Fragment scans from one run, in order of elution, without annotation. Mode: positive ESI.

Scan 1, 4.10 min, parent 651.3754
[193.051, 100] [281.099, 45] [177.111, 34] [643.359, 33] [648.416, 33] [262.111, 30] [135.097, 30] [133.085, 29] [369.154, 26] [284.116, 25] [385.241, 25] [295.689, 24] [649.394, 24] [328.142, 23] [426.170, 22] [648.329, 22] [213.075, 22] [642.883, 21] [228.115, 21] [649.434, 20] [480.240, 18] [495.189, 18] [643.397, 18] [418.274, 17] [199.100, 17] [447.110, 17] [178.122, 17] [193.132, 17] [355.189, 17] [238.089, 16] [369.706, 16] [119.038, 16] [289.175, 16] [432.180, 16] [327.132, 16] [358.932, 16]

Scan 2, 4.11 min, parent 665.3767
[622.030, 100] [193.050, 70] [237.073, 42] [133.087, 41] [662.428, 26] [663.818, 21] [177.120, 21] [89.063, 20] [424.206, 17] [256.083, 16] [254.133, 16] [269.948, 15] [227.918, 15] [149.023, 15] [117.082, 15] [278.191, 14] [625.054, 13] [281.103, 13] [661.896, 13] [177.096, 13] [350.185, 12] [295.134, 11] [351.134, 11] [373.037, 11] [201.116, 11] [373.961, 11] [414.186, 10] [609.397, 10] [590.912, 10] [321.173, 10] [539.999, 9] [622.140, 9] [635.817, 9] [159.080, 9] [289.946, 9] [662.307, 9]

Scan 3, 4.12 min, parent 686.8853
[193.050, 100] [237.073, 51] [149.022, 21] [524.289, 21] [685.325, 21] [570.300, 20] [281.093, 19] [588.587, 17] [677.867, 16] [282.202, 16] [177.111, 16] [621.326, 15] [589.826, 13] [89.059, 12] [194.055, 12] [242.140, 12] [253.143, 11] [117.057, 11] [566.777, 11] [649.183, 11] [672.660, 11] [543.332, 11] [276.985, 10] [664.845, 10] [413.721, 10] [101.059, 10] [586.268, 10] [381.067, 10] [459.160, 10] [569.058, 10] [613.187, 10] [652.203, 10] [349.130, 10] [178.114, 10] [414.181, 10] [568.320, 9]

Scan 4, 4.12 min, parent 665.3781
[622.025, 100] [663.822, 56] [369.152, 51] [193.047, 39] [237.081, 30] [281.100, 30] [103.042, 27] [597.340, 27] [325.138, 25] [621.958, 23] [315.178, 23] [284.060, 21] [641.210, 21] [665.383, 21] [370.917, 20] [103.071, 19] [652.013, 19] [247.935, 19] [663.319, 19] [134.088, 18] [623.027, 18] [194.056, 18] [219.123, 17] [226.092, 17] [268.998, 16] [161.115, 16] [126.059, 16] [612.817, 16] [565.312, 15] [346.198, 15] [187.954, 14] [480.253, 14] [663.405, 13] [221.138, 13] [327.161, 13] [460.722, 13]

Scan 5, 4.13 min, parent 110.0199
[110.020, 100] [99.009, 49] [87.006, 27]

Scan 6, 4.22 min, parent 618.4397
[618.442, 100] [540.004, 40] [616.435, 33] [601.409, 26] [156.065, 26] [117.055, 21] [533.168, 21] [568.270, 20] [232.926, 20] [290.005, 19] [147.117, 18] [602.412, 18] [532.615, 17] [229.850, 17] [250.909, 17] [269.945, 17] [292.919, 16] [379.261, 16] [558.003, 16] [103.043, 16] [413.252, 16] [559.446, 16] [89.057, 15] [583.368, 15] [351.948, 15] [282.085, 15] [310.960, 15] [183.111, 14] [193.056, 14] [251.164, 14] [393.985, 14] [413.125, 14] [177.106, 13] [254.918, 13] [417.248, 13] [404.992, 13]

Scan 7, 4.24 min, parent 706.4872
[177.110, 100] [133.086, 53] [191.124, 47] [625.491, 35] [297.130, 29] [694.799, 29] [131.069, 27] [704.519, 27] [263.054, 27] [101.065, 26] [191.101, 26] [181.072, 26] [299.173, 25] [510.283, 25] [161.118, 24] [702.186, 24] [246.058, 23] [219.161, 23] [505.078, 23] [249.166, 22] [447.935, 21] [359.220, 21] [221.132, 21] [615.018, 20] [103.074, 20] [375.168, 20] [235.112, 19] [309.147, 19] [297.197, 19] [344.187, 19] [375.213, 19] [424.259, 19] [175.094, 19] [228.123, 18] [307.210, 18] [379.134, 18]

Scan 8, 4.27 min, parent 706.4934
[706.494, 100] [359.214, 32] [634.943, 25] [315.210, 24] [274.182, 23] [290.056, 22] [177.108, 22] [689.466, 21] [427.094, 21] [199.088, 21] [193.054, 20] [221.134, 20] [103.077, 20] [597.937, 20] [488.017, 19] [279.126, 19] [293.197, 19] [248.034, 19] [311.218, 19] [373.210, 19] [703.598, 19] [378.012, 18] [443.159, 17] [254.254, 17] [470.895, 16] [133.089, 16] [313.053, 16] [341.205, 16] [192.129, 15] [226.112, 15] [359.244, 15] [510.238, 15] [281.156, 15] [492.277, 14] [647.359, 14] [684.241, 14]

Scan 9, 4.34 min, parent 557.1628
[177.113, 100] [133.081, 66] [102.069, 59] [155.098, 57] [221.139, 48] [460.292, 42] [101.062, 31] [518.170, 31] [327.187, 31] [532.045, 29] [89.057, 29] [146.091, 28] [220.123, 27] [173.138, 26] [229.120, 26] [351.188, 26] [124.084, 24] [95.060, 24] [110.038, 24] [370.149, 23] [372.678, 23] [411.788, 23] [495.254, 23] [243.013, 22] [331.184, 22] [117.088, 21] [177.145, 21] [350.076, 21] [265.167, 21] [237.127, 20] [545.259, 20] [191.056, 20] [423.299, 20] [87.049, 19] [337.941, 19] [193.050, 19]

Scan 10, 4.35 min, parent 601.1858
[601.191, 100] [177.111, 23] [89.059, 22] [215.029, 19] [221.136, 18] [133.087, 16] [199.125, 15] [265.163, 14] [431.128, 14] [154.121, 14] [447.117, 14] [160.990, 14] [232.130, 14] [569.311, 12] [295.172, 11] [228.124, 11] [331.179, 11] [321.111, 10] [232.089, 10] [175.096, 10] [282.108, 10] [103.077, 10] [242.142, 10] [599.330, 10] [193.059, 9] [527.284, 9] [549.275, 9] [363.199, 9] [570.349, 9] [166.089, 8] [403.217, 8] [463.257, 8] [296.125, 8] [557.224, 8] [155.067, 8] [306.150, 8]

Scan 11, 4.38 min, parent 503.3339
[503.334, 100] [193.055, 66] [133.084, 43] [133.102, 34] [130.089, 33] [221.135, 33] [124.083, 32] [177.059, 32] [454.904, 30] [195.125, 30] [328.148, 30] [467.307, 29] [145.048, 28] [437.243, 28] [441.132, 27] [295.147, 27] [238.915, 27] [340.112, 27] [445.280, 23] [482.157, 23] [349.175, 23] [415.259, 23] [183.119, 23] [194.018, 23] [227.177, 23] [316.197, 23] [289.173, 22] [234.170, 22] [225.083, 21] [231.133, 21] [350.212, 20] [459.170, 20] [434.198, 20] [501.308, 20] [203.141, 20] [485.327, 20]

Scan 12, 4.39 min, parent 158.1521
[158.153, 100] [114.089, 13]

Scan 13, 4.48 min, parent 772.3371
[769.497, 100] [770.499, 58] [385.095, 28] [473.137, 22] [194.053, 20] [680.201, 19] [543.339, 18] [315.096, 17] [587.301, 17] [120.081, 17] [548.791, 16] [364.172, 16] [564.017, 16] [551.311, 15] [215.044, 15] [466.100, 14] [443.978, 14] [772.332, 14] [352.141, 14] [200.102, 13] [579.286, 13] [320.222, 13] [339.236, 13] [352.176, 13] [565.657, 13] [526.578, 13] [581.791, 13] [734.380, 13] [673.842, 12] [739.410, 12] [770.367, 12] [341.062, 12] [607.071, 12] [110.070, 11] [323.169, 11] [498.323, 11]

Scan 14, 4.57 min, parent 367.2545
[349.198, 100] [331.190, 94] [255.177, 76] [227.215, 71] [281.115, 67] [167.106, 66] [93.074, 61] [83.018, 60] [275.207, 60] [319.202, 60] [221.187, 58] [239.171, 55] [323.232, 53] [315.211, 50] [135.118, 49] [207.111, 49] [153.089, 47] [303.193, 46] [236.185, 44] [287.187, 44] [268.930, 43] [305.170, 42] [229.193, 40] [233.055, 40] [252.181, 38] [287.157, 38] [279.171, 37] [348.189, 37] [304.199, 36] [306.208, 34] [313.179, 32] [309.136, 31] [261.943, 30] [316.246, 29] [258.193, 25] [321.194, 24]

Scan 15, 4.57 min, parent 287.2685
[226.209, 100] [228.122, 58] [161.017, 38] [167.109, 37] [121.099, 33] [227.216, 32] [119.086, 30] [179.115, 30] [270.233, 23] [211.145, 22] [285.212, 22] [227.134, 19] [97.101, 14]

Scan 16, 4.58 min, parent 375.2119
[375.208, 100] [331.189, 33] [373.207, 27] [373.166, 27] [356.660, 21] [137.047, 17] [247.104, 17] [271.201, 15] [183.063, 14] [319.983, 14] [345.188, 14] [214.055, 13] [204.108, 13] [339.266, 12] [242.199, 11] [355.198, 11] [193.043, 11] [219.118, 10] [267.107, 10] [214.130, 8] [103.073, 4]

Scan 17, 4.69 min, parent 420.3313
[420.327, 100] [359.224, 38] [199.100, 19] [360.203, 17] [411.233, 17] [282.103, 15] [208.162, 14] [120.062, 14] [301.203, 13] [173.033, 12] [390.185, 12] [376.008, 12] [418.221, 11] [360.231, 11] [382.204, 11] [370.320, 10] [314.172, 10] [145.099, 10] [307.152, 10] [147.121, 9] [368.027, 9] [226.161, 8] [319.221, 8] [381.192, 7] [358.197, 7] [252.241, 5]

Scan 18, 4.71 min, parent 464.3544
[464.356, 100] [190.110, 18] [89.060, 13] [243.173, 12] [444.312, 10] [374.331, 10] [199.112, 10] [259.154, 10] [458.785, 9] [462.222, 9] [221.072, 9] [402.165, 9] [425.112, 9] [357.199, 8] [449.375, 8] [359.102, 8] [427.315, 8] [180.144, 8] [250.158, 8] [257.128, 8] [393.205, 8] [269.170, 8] [429.183, 8] [259.133, 7] [439.176, 7] [313.182, 7] [423.202, 7] [179.029, 7] [205.133, 7] [462.339, 7] [188.130, 6] [427.091, 6] [219.161, 6] [270.238, 6] [411.141, 6] [459.434, 5]

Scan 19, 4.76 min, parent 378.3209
[378.320, 100] [286.271, 40] [376.335, 13] [376.314, 9] [266.027, 8] [376.208, 8] [290.114, 7] [301.167, 7] [198.087, 7] [299.196, 6] [319.304, 6] [242.238, 6] [321.202, 6] [323.134, 6] [359.284, 6] [358.300, 5] [123.114, 5] [271.161, 5] [310.856, 4] [319.217, 4] [359.205, 4] [210.131, 4] [273.224, 4] [348.125, 3] [317.216, 3] [287.272, 3] [208.024, 2]

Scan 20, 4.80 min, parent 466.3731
[466.373, 100] [330.300, 16] [286.284, 4] [331.311, 3] [464.336, 3] [270.247, 2] [148.092, 2] [184.050, 2] [198.138, 2] [464.391, 2] [221.166, 2] [87.043, 2] [363.254, 2] [176.129, 2] [226.248, 2] [140.069, 2] [229.229, 2] [285.184, 2] [447.308, 2] [262.184, 2] [165.127, 2] [379.170, 2] [162.029, 2] [161.116, 1] [174.109, 1] [423.133, 1] [294.188, 1] [392.141, 1] [360.298, 1] [307.028, 1] [199.153, 1] [250.157, 1] [328.745, 1] [381.113, 1] [157.098, 1] [133.083, 1]

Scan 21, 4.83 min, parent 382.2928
[317.213, 100] [337.240, 56] [373.701, 48] [282.729, 45] [380.697, 45] [301.215, 34] [243.206, 31] [351.092, 31] [253.190, 30] [103.070, 29] [193.106, 29] [248.172, 29] [177.115, 28] [171.074, 28] [342.204, 28] [175.128, 27] [318.215, 27] [319.231, 27] [333.901, 27] [255.206, 25] [291.105, 25] [341.114, 24] [237.075, 23] [213.166, 21] [196.140, 21] [317.856, 20] [329.225, 20] [157.062, 19] [149.129, 19] [291.234, 18] [140.143, 13] [319.287, 13] [265.111, 10] [344.162, 10] [275.250, 7] [272.165, 6]

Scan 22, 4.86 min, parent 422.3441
[103.039, 100] [138.093, 90] [329.208, 85] [385.142, 81] [121.036, 80] [331.207, 80] [242.251, 73] [217.112, 70] [214.213, 68] [375.189, 67] [370.140, 66] [248.143, 63] [193.049, 61] [233.071, 57] [295.200, 56] [384.165, 55] [296.226, 54] [404.248, 54] [387.243, 53] [271.199, 52] [357.210, 50] [306.184, 48] [180.112, 45] [419.955, 44] [416.222, 44] [270.156, 36] [420.282, 31] [406.302, 26] [369.250, 19]

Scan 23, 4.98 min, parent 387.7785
[334.252, 100] [318.262, 90] [360.310, 79] [348.265, 76] [89.058, 70] [368.237, 65] [227.252, 60] [287.146, 52] [212.236, 50] [374.340, 49] [270.242, 48] [341.069, 46] [166.092, 43] [385.189, 42] [386.091, 41] [133.085, 40] [213.169, 40] [353.238, 40] [156.010, 40] [249.042, 39] [372.208, 38] [121.061, 38] [244.126, 38] [364.303, 37] [252.993, 36] [276.221, 35] [210.036, 34] [256.260, 34] [349.297, 31] [262.164, 30] [301.263, 30] [254.243, 29] [371.185, 29] [139.110, 28]

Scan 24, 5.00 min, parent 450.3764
[450.379, 100] [407.330, 96] [219.173, 77] [201.161, 65] [235.170, 54] [435.330, 46] [133.104, 36] [212.237, 30] [261.184, 30] [191.142, 29] [187.148, 29] [267.210, 28] [241.191, 25] [191.174, 24] [189.158, 23] [213.162, 23] [247.171, 21] [259.170, 21] [289.211, 21] [254.209, 19] [233.190, 19] [205.167, 18] [389.320, 18] [185.129, 17] [199.152, 16] [145.099, 15] [109.063, 14] [311.240, 13] [159.114, 13] [193.161, 13] [365.143, 13] [183.164, 12] [147.121, 12] [161.130, 12] [159.142, 12] [128.102, 12]

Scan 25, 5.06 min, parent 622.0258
[622.030, 100] [133.086, 10] [540.010, 8] [558.014, 7] [373.199, 6] [325.132, 6] [357.211, 6] [375.217, 5] [358.202, 5] [168.106, 5] [288.942, 5] [366.680, 5] [196.093, 4] [451.102, 4] [429.101, 4] [279.179, 4] [437.225, 4] [206.056, 4] [321.233, 4] [243.147, 4] [256.120, 4] [601.381, 4] [620.404, 4] [245.933, 4] [392.136, 4] [584.328, 4] [190.063, 4] [206.139, 4] [329.964, 4] [315.187, 3] [379.188, 3] [557.495, 3] [370.255, 3] [241.942, 3] [183.982, 3] [349.964, 3]

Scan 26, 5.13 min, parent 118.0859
[118.087, 100] [110.009, 11]

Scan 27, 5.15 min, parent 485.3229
[485.325, 100] [133.086, 13] [483.299, 10] [184.124, 10] [217.163, 10] [218.163, 9] [366.752, 9] [309.253, 9] [213.132, 9] [189.168, 8] [177.113, 8] [351.231, 8] [89.058, 8] [103.092, 7] [318.160, 7] [483.805, 7] [159.114, 7] [379.141, 7] [253.205, 7] [476.277, 7] [357.219, 6] [243.176, 6] [369.175, 6] [176.073, 6] [356.262, 6] [446.134, 6] [313.219, 6] [139.109, 6] [455.297, 6] [135.117, 6] [441.346, 6] [348.054, 6] [435.091, 5] [464.805, 5] [386.254, 5] [401.288, 5]

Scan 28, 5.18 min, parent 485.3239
[485.323, 100] [483.285, 29] [89.057, 22] [447.116, 22] [294.172, 19] [201.121, 17] [374.176, 17] [467.308, 16] [439.310, 16] [434.755, 16] [331.183, 14] [299.053, 14] [467.054, 14] [325.170, 14] [249.153, 13] [101.059, 13] [117.093, 13] [143.107, 12] [203.143, 12] [220.160, 12] [449.229, 12] [431.305, 12] [375.133, 12] [239.069, 11] [468.272, 11] [228.115, 10] [229.127, 10] [373.295, 10] [115.077, 10] [423.319, 9] [467.139, 9] [342.140, 9] [289.160, 8] [483.193, 8] [431.255, 8] [108.848, 7]

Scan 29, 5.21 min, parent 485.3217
[89.060, 100] [485.326, 94] [103.075, 66] [199.130, 47] [176.111, 38] [449.349, 37] [166.129, 36] [133.070, 36] [115.075, 33] [445.156, 31] [378.267, 31] [380.347, 29] [483.787, 28] [101.015, 27] [452.285, 27] [203.137, 27] [193.054, 26] [201.162, 26] [482.287, 26] [341.212, 25] [365.248, 25] [415.204, 25] [451.276, 25] [198.138, 23] [189.113, 21] [375.257, 21] [467.136, 21] [471.313, 21] [468.247, 20] [317.189, 20] [439.334, 19] [235.176, 19] [447.091, 19] [418.089, 18] [292.181, 18] [305.067, 17]

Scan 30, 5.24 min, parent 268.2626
[268.263, 100] [135.081, 35] [251.196, 23] [121.102, 21] [169.099, 16] [119.067, 14] [249.179, 12] [154.999, 11]

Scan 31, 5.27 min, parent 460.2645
[119.089, 100] [415.212, 74] [133.083, 62] [460.269, 42] [373.070, 31] [270.243, 27] [255.088, 26] [457.343, 26] [416.218, 26] [198.127, 25] [439.211, 24] [395.133, 24] [441.337, 24] [101.061, 23] [251.044, 23] [444.221, 23] [363.354, 22] [135.086, 22] [212.150, 21] [285.177, 20] [285.220, 19] [423.265, 19] [115.956, 19] [343.175, 18] [407.298, 18] [191.127, 18] [212.233, 18] [362.315, 18] [363.188, 17] [243.172, 17] [413.105, 16] [397.340, 16] [423.330, 16] [272.133, 16] [437.190, 16] [416.185, 15]

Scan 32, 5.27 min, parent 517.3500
[517.355, 100] [457.334, 28] [458.327, 23] [133.083, 22] [187.142, 15] [189.161, 13] [193.044, 11] [144.079, 11] [228.118, 10] [343.241, 9] [351.267, 8] [450.136, 7] [189.996, 7] [213.155, 7] [272.212, 7] [237.068, 7] [439.311, 7] [119.062, 7] [229.152, 6] [230.167, 6] [321.187, 6] [199.148, 6] [190.165, 6] [438.210, 6] [222.156, 6] [219.022, 6] [147.078, 6] [183.114, 6] [227.181, 6] [89.062, 6] [387.138, 6] [482.328, 5] [514.826, 5] [161.127, 5] [171.110, 5] [161.091, 5]

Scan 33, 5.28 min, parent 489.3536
[406.351, 100] [471.313, 74] [425.308, 65] [302.098, 65] [453.338, 60] [187.145, 54] [163.117, 51] [186.950, 48] [311.226, 45] [436.327, 45] [89.058, 42] [471.357, 42] [235.158, 41] [428.080, 41] [203.090, 41] [215.175, 40] [176.101, 40] [407.371, 40] [288.083, 38] [101.061, 38] [101.097, 37] [245.161, 37] [247.160, 37] [448.140, 36] [433.164, 36] [400.995, 35] [407.332, 35] [454.340, 35] [271.198, 34] [274.230, 34] [379.730, 34] [159.112, 33] [183.124, 32] [261.184, 32] [254.185, 31] [435.327, 31]

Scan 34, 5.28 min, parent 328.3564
[328.356, 100] [229.127, 10] [268.265, 9] [225.115, 9] [139.149, 8] [161.132, 7] [109.099, 7] [133.090, 7] [285.165, 7] [117.068, 6] [264.115, 6] [211.150, 6] [309.256, 6] [145.064, 5] [139.119, 4] [261.181, 4] [315.060, 4] [277.234, 4] [215.150, 3] [285.998, 3] [175.140, 2] [129.058, 1]

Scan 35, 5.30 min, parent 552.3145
[472.363, 100] [550.623, 39] [347.225, 20] [177.111, 19] [550.515, 18] [524.873, 15] [193.015, 14] [169.051, 13] [473.346, 13] [541.342, 13] [302.073, 12] [89.061, 12] [333.209, 12] [243.148, 11] [385.084, 11] [383.166, 11] [534.369, 11] [434.241, 10] [310.039, 10] [229.144, 10] [402.324, 10] [201.026, 10] [513.361, 10] [197.119, 9] [453.960, 9] [451.119, 9] [233.171, 9] [511.331, 9] [318.171, 9] [368.128, 9] [237.074, 9] [481.702, 8] [254.251, 8] [549.835, 8] [291.149, 8] [221.137, 8]

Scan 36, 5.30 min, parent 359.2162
[357.208, 100] [101.059, 22] [275.234, 20] [357.291, 20] [198.128, 18] [342.229, 18] [299.024, 18] [306.207, 17] [95.083, 17] [183.101, 14] [313.204, 13] [340.252, 12] [190.966, 11] [301.214, 10] [243.888, 9] [314.207, 8] [189.164, 5]

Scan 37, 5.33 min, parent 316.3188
[316.320, 100] [268.258, 11] [186.104, 10] [253.193, 10] [255.213, 9] [314.326, 9] [97.104, 9] [270.254, 8] [164.112, 8] [215.960, 8] [226.216, 8] [215.179, 8] [299.195, 8] [257.163, 7] [237.045, 7] [269.260, 7] [199.144, 6] [259.206, 6] [145.097, 6] [235.148, 6] [211.141, 6] [273.220, 6] [297.246, 6] [233.152, 6] [171.117, 5] [243.215, 5] [248.985, 5] [157.092, 5] [201.124, 5] [281.235, 4] [213.130, 4] [131.077, 3] [272.208, 2] [204.827, 2]

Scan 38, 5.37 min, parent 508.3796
[314.269, 100] [270.242, 82] [508.380, 69] [490.364, 55] [177.130, 48] [254.249, 44] [446.349, 40] [358.299, 39] [402.284, 32] [175.130, 30] [307.169, 30] [191.186, 28] [275.177, 26] [315.254, 26] [155.069, 26] [93.070, 25] [295.129, 25] [338.149, 25] [369.119, 24] [133.085, 24] [505.958, 24] [359.286, 23] [259.175, 23] [221.136, 22] [292.098, 22] [402.332, 22] [403.313, 22] [489.333, 22] [227.183, 21] [406.212, 20] [271.246, 20] [290.995, 20] [369.268, 20] [491.375, 19] [259.132, 19] [360.302, 18]

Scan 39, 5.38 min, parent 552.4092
[402.323, 100] [358.294, 64] [552.403, 54] [446.350, 40] [359.298, 35] [314.270, 24] [491.375, 22] [403.323, 22] [490.369, 20] [133.082, 19] [534.396, 19] [550.623, 18] [325.180, 12] [370.238, 12] [447.354, 10] [198.128, 10] [117.095, 10] [344.222, 9] [347.222, 9] [348.225, 9] [514.109, 9] [315.260, 9] [549.842, 9] [453.315, 8] [114.096, 8] [451.283, 8] [271.241, 8] [397.248, 8] [534.112, 8] [115.959, 8] [118.044, 8] [395.300, 8] [208.142, 8] [276.131, 7] [352.252, 7] [177.107, 7]

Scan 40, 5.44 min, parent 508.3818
[226.214, 100] [508.382, 40] [464.359, 22] [227.219, 18] [89.057, 17] [465.353, 15] [332.273, 13] [173.077, 13] [161.111, 10] [261.092, 9] [193.045, 9] [505.809, 9] [231.124, 9] [505.307, 9] [341.172, 8] [453.333, 8] [140.072, 8] [205.146, 8] [397.211, 8] [439.311, 8] [469.183, 8] [149.025, 8] [247.076, 7] [296.158, 7] [384.227, 7] [455.350, 7] [133.087, 7] [165.098, 6] [392.290, 6] [437.411, 6] [490.376, 6] [307.172, 6] [466.167, 6] [310.104, 6] [261.160, 6] [435.338, 6]

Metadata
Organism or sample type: Homo sapiens
Mass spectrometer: maXis
Preparation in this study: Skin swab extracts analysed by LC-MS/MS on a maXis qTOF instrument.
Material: skin swab extract
Title: skin swabs
Keywords: skin swabs, lesions
Accession: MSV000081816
